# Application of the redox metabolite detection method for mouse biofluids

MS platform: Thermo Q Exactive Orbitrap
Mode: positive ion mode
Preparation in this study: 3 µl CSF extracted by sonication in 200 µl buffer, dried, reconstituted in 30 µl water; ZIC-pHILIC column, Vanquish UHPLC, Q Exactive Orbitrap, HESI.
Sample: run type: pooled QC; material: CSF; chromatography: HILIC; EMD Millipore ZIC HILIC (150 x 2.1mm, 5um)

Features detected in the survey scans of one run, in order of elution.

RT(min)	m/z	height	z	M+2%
5.24	183.102	2.7e4	-	-
5.24	200.201	2.7e4	-	-
5.24	250.051	2.5e4	-	-
5.27	437.345	8.2e4	-	-
5.27	289.273	4.3e4	-	-
5.27	556.441	4.3e4	-	-
5.27	533.387	3.9e4	-	-
5.27	232.081	3.9e4	-	-
5.27	228.098	3.8e4	-	-
5.27	352.124	3.3e4	-	-
5.27	859.898	3.0e4	-	-
5.27	122.096	2.9e4	-	-
5.27	238.180	2.9e4	-	-
5.27	356.222	2.5e4	-	-
5.27	358.234	2.3e4	-	-
5.29	247.092	8.4e4	-	-
5.29	929.833	2.4e4	-	-
5.32	864.798	4.5e4	-	-
5.32	139.018	2.8e4	-	-
5.32	252.159	2.8e4	-	-
5.32	685.615	2.5e4	-	-
5.32	143.040	2.5e4	-	-
5.34	183.149	3.3e4	-	-
5.34	143.118	2.9e4	-	-
5.34	249.206	2.9e4	-	-
5.34	834.753	2.5e4	-	-
5.34	339.180	2.0e4	-	-
5.37	308.097	6.6e4	-	-
5.37	155.082	5.4e4	-	-
5.37	337.144	4.4e4	-	-
5.37	279.180	4.3e4	-	-
5.37	577.413	4.2e4	-	-
5.37	334.338	4.2e4	-	-
5.37	322.258	3.9e4	-	-
5.37	149.014	3.7e4	-	-
5.37	101.107	3.7e4	-	-
5.37	291.253	3.6e4	-	-
5.37	417.377	3.6e4	-	-
5.37	168.138	3.2e4	-	-
5.37	250.092	2.8e4	-	-
5.37	138.103	2.7e4	-	-
5.37	422.384	2.6e4	-	-
5.37	88.112	2.5e4	-	-
5.37	293.174	2.2e4	-	-
5.39	242.284	2.6e4	-	-
5.39	189.123	1.8e4	-	-
5.44	196.126	2.5e4	-	-
5.44	135.080	2.3e4	-	-
5.47	143.154	6.8e4	-	-
5.47	117.139	5.1e4	-	-
5.47	122.060	2.7e4	-	-
5.47	172.141	2.5e4	-	-
5.47	296.243	2.0e4	-	-
5.49	460.269	8.6e4	-	-
5.49	372.065	8.5e4	-	-
5.49	374.062	7.4e4	-	-
5.49	580.323	5.6e4	-	-
5.49	309.227	4.6e4	-	-
5.49	121.072	4.2e4	-	-
5.49	235.154	3.4e4	-	-
5.49	879.818	3.2e4	-	-
5.49	346.310	3.0e4	-	-
5.49	166.107	2.7e4	-	-
5.49	150.128	2.7e4	-	-
5.49	120.102	2.4e4	-	-
5.52	237.169	4.5e4	-	-
5.52	273.253	3.9e4	-	-
5.52	142.086	2.7e4	-	-
5.52	154.086	2.4e4	-	-
5.52	425.364	2.3e4	-	-
5.52	832.238	2.1e4	-	-
5.52	288.253	2.0e4	-	-
5.54	456.917	8.4e4	-	-
5.54	138.116	5.5e4	-	-
5.54	444.308	4.2e4	-	-
5.54	159.076	3.5e4	-	-
5.54	510.311	3.4e4	-	-
5.54	616.477	3.3e4	-	-
5.54	752.513	2.8e4	-	-
5.57	262.165	3.8e4	-	-
5.57	191.128	3.1e4	-	-
5.57	256.175	2.8e4	-	-
5.57	177.112	2.4e4	-	-
5.59	138.091	2.7e4	-	-
5.59	91.054	2.4e4	-	-
5.59	189.148	2.3e4	-	-
5.59	326.146	2.2e4	-	-
5.62	86.096	8.3e4	-	-
5.62	880.876	3.2e4	-	-
5.64	171.076	3.2e4	-	-
5.64	874.869	2.6e4	-	-
5.67	444.404	2.2e4	-	-
5.69	408.272	6.7e4	-	-
5.69	228.207	2.3e4	-	-
5.72	144.927	4.5e4	-	-
5.72	360.977	2.8e4	-	-
5.72	138.055	2.6e4	-	-
5.72	232.082	2.3e4	-	-
5.72	478.389	2.2e4	-	-
5.74	197.154	2.5e4	-	-
5.74	838.782	2.5e4	-	-
5.77	239.102	3.1e4	-	-
5.77	478.899	2.4e4	-	-
5.79	186.185	5.2e4	-	-
5.79	154.086	2.8e4	-	-
5.79	236.113	2.7e4	-	-
5.79	186.076	2.6e4	-	-
5.79	143.118	2.5e4	-	-
5.79	356.221	2.3e4	-	-
5.79	278.087	1.8e4	-	-
5.82	314.146	4.6e4	-	-
5.82	226.097	3.2e4	-	-
5.84	449.293	3.8e4	-	-
5.84	114.066	3.3e4	-	-
5.84	200.201	3.2e4	-	-
5.84	252.159	2.9e4	-	-
5.84	404.236	2.8e4	-	-
5.84	665.465	2.8e4	-	-
5.84	213.196	2.5e4	-	-
5.84	422.384	2.5e4	-	-
5.84	131.086	1.8e4	-	-
5.84	304.205	1.8e4	-	-
5.87	462.925	6.5e4	-	-
5.87	183.102	3.9e4	-	-
5.87	230.175	3.6e4	-	-
5.87	341.218	3.0e4	-	-
5.87	101.107	2.8e4	-	-
5.87	334.338	2.6e4	-	-
5.87	376.060	2.3e4	-	-
5.87	156.102	2.1e4	-	-
5.87	305.171	2.1e4	-	-
5.89	452.394	3.5e4	-	-
5.89	269.124	2.9e4	-	-
5.89	122.060	2.9e4	-	-
5.89	270.279	2.5e4	-	-
5.89	464.144	2.3e4	-	-
5.92	259.092	5.3e4	-	-
5.92	115.112	4.4e4	-	-
5.92	202.119	2.6e4	-	-
5.92	333.300	2.3e4	-	-
5.92	859.898	2.1e4	-	-
5.94	195.038	3.5e4	-	-
5.97	218.113	7.9e4	-	-
5.97	127.073	7.5e4	-	-
5.97	74.099	3.7e4	-	-
5.97	117.139	3.0e4	-	-
5.97	279.180	2.5e4	-	-
5.97	196.980	2.3e4	-	-
5.97	432.105	2.0e4	-	-
5.99	307.044	5.4e4	-	-
5.99	157.061	4.3e4	-	-
5.99	144.175	2.9e4	-	-
5.99	150.128	2.6e4	-	-
5.99	496.421	2.5e4	-	-
5.99	205.137	2.0e4	-	-
6.02	175.071	3.3e4	-	-
6.02	221.074	2.3e4	-	-
6.02	243.965	2.2e4	-	-
6.04	654.951	3.0e4	-	-
6.04	220.182	2.4e4	-	-
6.07	140.118	2.8e4	-	-
6.07	183.138	2.4e4	-	-
6.09	140.002	4.2e4	-	-
6.09	149.014	2.9e4	-	-
6.09	828.922	2.7e4	-	-
6.12	181.028	1.1e5	-	-
6.12	524.043	4.8e4	-	-
6.12	632.970	3.9e4	-	-
6.12	189.123	2.9e4	-	-
6.12	278.087	2.1e4	-	-
6.14	348.994	6.5e4	-	-
6.14	277.103	5.1e4	-	-
6.14	218.988	4.3e4	-	-
6.14	179.128	3.1e4	-	-
6.14	235.154	3.0e4	-	-
6.14	126.103	2.8e4	-	-
6.14	432.951	2.7e4	-	-
6.14	293.174	2.7e4	-	-
6.14	224.186	2.2e4	-	-
6.17	241.079	8.8e4	-	-
6.17	806.941	8.5e4	-	-
6.17	198.087	8.2e4	-	-
6.17	174.076	7.0e4	-	-
6.17	404.961	6.2e4	-	-
6.17	476.322	4.0e4	-	-
6.17	602.996	3.8e4	-	-
6.17	624.978	3.1e4	-	-
6.17	168.150	3.1e4	-	-
6.17	224.084	2.2e4	-	-
6.17	306.264	2.0e4	-	-
6.19	275.087	1.1e5	-	-
6.19	156.066	7.9e4	-	-
6.19	273.071	6.2e4	-	-
6.19	293.074	5.9e4	-	-
6.19	213.087	3.8e4	-	-
6.19	129.139	3.7e4	-	-
6.19	131.082	3.4e4	-	-
6.19	181.122	3.2e4	-	-
6.19	185.056	3.2e4	-	-
6.19	109.101	3.1e4	-	-
